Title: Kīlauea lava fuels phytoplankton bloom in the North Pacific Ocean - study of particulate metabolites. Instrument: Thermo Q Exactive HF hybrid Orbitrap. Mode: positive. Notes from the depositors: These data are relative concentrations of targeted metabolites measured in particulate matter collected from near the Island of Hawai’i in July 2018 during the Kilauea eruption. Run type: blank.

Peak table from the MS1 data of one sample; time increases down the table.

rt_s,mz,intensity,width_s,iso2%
646,156.9907,1.9e5,3,-
646,336.3108,4.9e4,4,-
646,110.5190,1.7e5,439,-
646,475.2975,5.6e4,3,-
646,141.9836,5.2e4,12,-
646,319.2843,4.0e4,4,-
646,95.0496,1.3e5,5,-
646,99.0140,3.1e4,2,-
647,275.2582,5.2e4,4,-
647,102.0135,3.2e4,10,-
647,122.5574,4.6e4,14,-
647,273.1850,3.9e4,4,-
647,109.0227,6.4e5,516,-
648,102.0412,8.9e4,7,-
648,144.9948,4.7e4,5,-
648,115.0159,3.4e4,11,-
648,139.0052,3.2e4,7,-
648,95.0496,1.0e5,1,-
649,200.9913,3.9e4,14,-
649,141.9836,4.5e4,4,-
649,140.0150,9.4e4,353,-
649,111.0236,4.4e4,5,-
650,209.0768,6.8e4,10,-
650,169.0088,5.1e4,5,-
650,99.0141,3.7e4,4,-
650,421.8052,3.3e4,12,-
651,156.9907,1.7e5,2,-
651,95.0496,1.1e5,2,-
651,370.2954,3.5e4,7,-
651,102.0423,6.1e4,10,-
651,122.5576,3.6e4,5,-
651,144.9956,3.5e4,7,-
651,94.5462,1.0e5,12,-
652,188.5635,1.7e5,5,-
652,124.0454,3.2e4,19,-
653,156.9907,1.9e5,2,-
653,124.0414,6.0e4,19,-
653,200.9911,3.8e4,7,-
654,102.0916,6.6e4,1,-
654,111.0206,5.6e5,10,-
654,188.5635,1.5e5,3,-
654,102.0417,6.5e4,7,-
654,122.5575,3.8e4,8,-
654,101.7686,3.3e4,12,-
655,90.0088,4.1e4,19,-
655,103.9559,2.4e5,167,-
655,156.9906,1.6e5,1,-
655,141.9835,5.4e4,6,-
655,122.5385,5.0e4,3,-
655,218.1571,3.4e4,26,-
656,232.1697,3.9e4,4,-
657,156.9906,1.8e5,4,-
657,114.0174,5.0e4,5,-
657,99.0141,4.2e4,4,-
657,113.9639,3.0e5,4,-
657,94.5463,1.2e5,9,-
657,131.0350,5.0e4,5,-
657,111.5380,4.2e4,15,-
658,91.0548,5.6e5,4,-
658,111.0206,5.5e5,9,-
658,335.1254,2.1e5,3,-
658,205.0860,1.9e5,3,-
658,397.0960,5.4e4,2,-
658,121.0286,4.6e4,4,-
658,482.4054,3.9e4,4,-
658,132.0809,3.2e4,2,-
658,190.0499,2.3e5,3,-
658,358.2014,2.2e5,3,-
658,222.5804,5.8e4,4,-
658,330.1700,4.5e4,3,-
658,343.0966,5.2e4,3,-
659,123.5453,1.3e5,362,-
659,438.3792,5.8e4,3,-
659,217.0753,3.4e4,4,-
659,94.5468,1.3e5,7,-
659,554.2569,5.4e4,13,-
660,102.0259,6.0e4,9,-
660,126.0055,7.2e4,29,-
660,200.9909,3.5e4,3,-
660,394.3529,9.1e4,4,-
660,124.0414,5.1e4,8,-
660,111.0235,4.8e4,4,-
660,355.2819,4.4e4,5,-
660,192.0224,3.7e4,66,-
661,350.3266,4.9e4,7,-
661,94.5463,1.1e5,5,-
661,102.0917,6.5e4,2,-
661,131.0351,5.2e4,3,-
661,111.5380,5.0e4,10,-
662,169.0088,5.6e4,9,-
662,200.9909,4.1e4,2,-
662,144.9958,3.6e4,9,-
662,122.5579,3.6e4,9,-
662,102.0421,6.5e4,9,-
662,519.2196,4.3e4,7,-
662,113.9640,3.4e5,74,-
662,156.9906,1.9e5,2,-
662,95.0496,1.2e5,14,-
662,328.8370,6.4e4,277,-
663,209.0768,7.5e4,8,-
